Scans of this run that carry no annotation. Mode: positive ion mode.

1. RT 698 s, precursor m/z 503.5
     peak_mz    Intensity
       164.2         14.9
       177.1         51.4
       221.0         73.2
       265.0         10.1
       283.2         16.3
       353.1         10.9
       415.2         16.4
       459.3        100.0
       484.9         11.1
       485.3         14.0

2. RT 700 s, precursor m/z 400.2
     peak_mz    Intensity
       127.2         38.2
       246.0        100.0
       246.5          6.7
       305.1          4.2
       327.2          4.0
       335.2          6.8
       347.0          4.1
       353.2          7.1
       365.1         14.0
       383.1          4.0

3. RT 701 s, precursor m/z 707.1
     peak_mz    Intensity
       295.0          6.6
       323.0        100.0
       323.5          7.9
       341.0          8.5
       355.0         11.0
       469.1          5.1
       497.1         17.2
       514.1          8.5
       515.1         46.4
       515.5          4.5

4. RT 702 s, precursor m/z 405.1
     peak_mz    Intensity
       175.1        100.0
       202.9         36.6
       275.1         37.6
       308.0         59.4
       333.1         49.4
       351.3         46.0
       353.2         36.2
       358.1         40.7
       387.1         35.5
       405.1         75.1

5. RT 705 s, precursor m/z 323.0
     peak_mz    Intensity
       161.1         18.9
       163.0         81.1
       239.1         15.4
       249.0         20.4
       261.0         17.1
       267.0         39.3
       277.0         61.1
       279.0         18.6
       295.1         78.9
       305.0        100.0

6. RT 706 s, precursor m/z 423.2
     peak_mz    Intensity
       225.0          6.0
       242.9         10.1
       261.0        100.0
       261.5          7.6
       262.0          8.5
       263.1          4.1
       396.4          4.4
       400.3          4.0
       405.0         33.4
       405.9          5.7

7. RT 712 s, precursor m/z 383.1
     peak_mz    Intensity
       145.1         12.4
       163.1        100.0
       163.5         10.6
       164.1          6.6
       319.0          4.3
       323.1          4.2
       336.0          5.2
       346.1          4.5
       365.0          5.1
       383.1         20.8

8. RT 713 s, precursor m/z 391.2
     peak_mz    Intensity
       197.0         27.4
       199.0         23.1
       214.9         45.0
       260.9         13.2
       292.9         13.0
       347.2         27.6
       373.1         69.2
       374.3         15.6
       383.1         12.5
       391.1        100.0

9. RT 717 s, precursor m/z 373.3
     peak_mz    Intensity
       110.2          9.4
       156.8         47.4
       178.1         68.5
       178.5          4.0
       228.9        100.0
       229.4          6.6
       258.9         14.3
       274.8         46.7
       275.3          3.4
       355.1         24.8

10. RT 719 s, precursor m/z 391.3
     peak_mz    Intensity
       261.1         37.7
       261.5          6.3
       262.1          5.2
       329.2          9.0
       333.1         21.1
       334.0          5.6
       363.1         11.0
       373.1         24.7
       391.2        100.0
       391.6         10.7

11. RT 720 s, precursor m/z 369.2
     peak_mz    Intensity
       127.3          7.5
       177.1         16.9
       201.1          5.0
       245.1          7.4
       263.2          6.1
       333.2          7.3
       341.2          9.9
       351.2        100.0
       351.6         11.3
       369.1          6.6

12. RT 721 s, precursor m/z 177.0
     peak_mz    Intensity
        89.6         30.2
       118.3          6.7
       119.2         21.0
       131.1          5.7
       145.0         11.9
       153.2         12.4
       158.0         55.3
       159.0        100.0
       159.4          8.1
       177.0         18.2

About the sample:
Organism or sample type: Heteropterys umbellata
MS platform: Amazon SL (Bruker Daltonics amaZon series)
Preparation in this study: Dried plant material extracted with 80% ethanol; Shimadzu HPLC, Phenomenex C18 Luna column (250 x 4.6 mm, 5 um); Bruker Amazon SL ion trap, ESI positive, auto MSn.
Extract: ethanol-water (4:1)
Setting: Sao , Brazil
Material: leaves
Method: LC-MS/MS positive ESI, C18, ion trap
Data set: Heteropterys umbellata (Malpighiaceae) plant extracts
